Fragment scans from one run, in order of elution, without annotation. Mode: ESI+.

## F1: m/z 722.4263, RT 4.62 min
| m/z | rel. int. |
|---|---|
| 100.1131 | 1 |
| 101.1094 | 1 |
| 102.0923 | 1 |
| 102.1289 | 22 |
| 223.0501 | 1 |
| 279.1122 | 1 |
| 335.1766 | 1 |
| 433.1524 | 1 |
| 453.1226 | 1 |
| 509.1838 | 5 |
| 565.2460 | 3 |
| 621.3078 | 56 |
| 623.3143 | 1 |
| 722.4232 | 100 |

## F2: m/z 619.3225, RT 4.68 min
| m/z | rel. int. |
|---|---|
| 619.1771 | 100 |
| 619.2160 | 32 |
| 619.2605 | 11 |
| 619.2947 | 7 |
| 619.3123 | 18 |
| 619.3729 | 4 |
| 619.4002 | 25 |

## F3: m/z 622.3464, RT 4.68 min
| m/z | rel. int. |
|---|---|
| 223.0520 | 17 |
| 224.0554 | 9 |
| 271.2060 | 9 |
| 272.2096 | 12 |
| 279.1152 | 13 |
| 280.1185 | 13 |
| 335.1783 | 13 |
| 336.1805 | 17 |
| 453.1225 | 14 |
| 454.1263 | 28 |
| 509.1845 | 37 |
| 510.1877 | 100 |
| 565.2471 | 14 |
| 566.2498 | 77 |

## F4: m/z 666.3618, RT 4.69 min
| m/z | rel. int. |
|---|---|
| 223.0518 | 1 |
| 271.2028 | 1 |
| 279.1134 | 1 |
| 335.1744 | 2 |
| 433.1500 | 2 |
| 453.1236 | 2 |
| 509.1853 | 11 |
| 565.2440 | 7 |
| 621.3088 | 78 |
| 666.3665 | 100 |

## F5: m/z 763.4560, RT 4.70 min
| m/z | rel. int. |
|---|---|
| 142.1321 | 3 |
| 143.1171 | 58 |
| 143.1543 | 100 |
| 184.0736 | 2 |
| 616.1628 | 10 |
| 616.1862 | 3 |
| 621.3146 | 5 |
| 638.3543 | 3 |
| 643.2664 | 2 |
| 643.2885 | 14 |
| 643.3152 | 5 |
| 703.2981 | 51 |
| 721.2898 | 4 |
| 722.2357 | 9 |

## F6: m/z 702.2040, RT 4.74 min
| m/z | rel. int. |
|---|---|
| 223.0616 | 13 |
| 266.9962 | 13 |
| 281.0507 | 23 |
| 297.0829 | 9 |
| 341.0184 | 30 |
| 355.0696 | 74 |
| 371.1005 | 54 |
| 429.0870 | 45 |
| 445.1196 | 46 |
| 519.1359 | 4 |
| 643.2892 | 78 |
| 644.2921 | 100 |
| 667.1711 | 11 |
| 685.1827 | 5 |

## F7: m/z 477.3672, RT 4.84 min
| m/z | rel. int. |
|---|---|
| 59.0638 | 28 |
| 215.1423 | 1 |
| 223.0518 | 2 |
| 250.1778 | 2 |
| 271.2051 | 2 |
| 279.1142 | 3 |
| 305.0349 | 1 |
| 335.1778 | 6 |
| 361.0958 | 4 |
| 405.2275 | 1 |
| 417.1585 | 11 |
| 445.3627 | 3 |
| 460.2872 | 2 |
| 477.3688 | 100 |

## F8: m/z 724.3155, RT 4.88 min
| m/z | rel. int. |
|---|---|
| 100.1133 | 2 |
| 102.1278 | 1 |
| 223.0513 | 1 |
| 241.0609 | 1 |
| 254.0917 | 1 |
| 271.2055 | 1 |
| 279.1153 | 2 |
| 288.0807 | 1 |
| 297.1228 | 1 |
| 344.1420 | 1 |
| 509.1750 | 1 |
| 625.4088 | 3 |
| 683.2287 | 21 |
| 724.3146 | 100 |

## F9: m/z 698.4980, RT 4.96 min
| m/z | rel. int. |
|---|---|
| 74.0981 | 11 |
| 119.0894 | 3 |
| 498.1485 | 3 |
| 515.4575 | 2 |
| 521.1302 | 9 |
| 594.1689 | 10 |
| 638.1524 | 100 |
| 638.2794 | 2 |
| 639.4424 | 6 |
| 653.4788 | 6 |
| 656.1426 | 2 |
| 656.1807 | 13 |
| 657.2494 | 2 |
| 657.3065 | 24 |

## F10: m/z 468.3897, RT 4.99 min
| m/z | rel. int. |
|---|---|
| 88.1134 | 2 |
| 89.0602 | 6 |
| 133.0851 | 9 |
| 177.1105 | 5 |
| 195.1199 | 2 |
| 283.1746 | 53 |
| 427.3276 | 3 |
| 427.3495 | 5 |
| 433.3927 | 2 |
| 433.4135 | 5 |
| 451.3578 | 12 |
| 451.4177 | 2 |
| 451.4575 | 3 |
| 468.3855 | 100 |

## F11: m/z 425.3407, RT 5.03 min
| m/z | rel. int. |
|---|---|
| 88.1123 | 2 |
| 134.0907 | 1 |
| 167.0349 | 2 |
| 223.0987 | 4 |
| 239.1451 | 19 |
| 240.1547 | 8 |
| 323.2052 | 3 |
| 365.2683 | 3 |
| 365.2852 | 3 |
| 407.3263 | 2 |
| 407.3406 | 5 |
| 408.3496 | 4 |
| 408.3653 | 3 |
| 425.3392 | 100 |

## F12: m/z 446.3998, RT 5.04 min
| m/z | rel. int. |
|---|---|
| 139.0729 | 2 |
| 164.1055 | 4 |
| 165.0883 | 14 |
| 176.1096 | 2 |
| 203.1272 | 3 |
| 307.2872 | 3 |
| 405.3125 | 4 |
| 411.3212 | 2 |
| 411.3685 | 4 |
| 413.3547 | 3 |
| 428.3857 | 100 |
| 429.2411 | 2 |
| 429.3693 | 10 |
| 446.3994 | 36 |

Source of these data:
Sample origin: Homo sapiens
Study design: Postmortem serum from infants who died of Sudden Infant Death Syndrome was compared with control infants by lipidomics. Pooled plasma, experiment pool and lipid standard runs serve as quality and reference samples.
Method: positive mode
Material: postmortem serum
Clinical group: control (non-SIDS death)
Title: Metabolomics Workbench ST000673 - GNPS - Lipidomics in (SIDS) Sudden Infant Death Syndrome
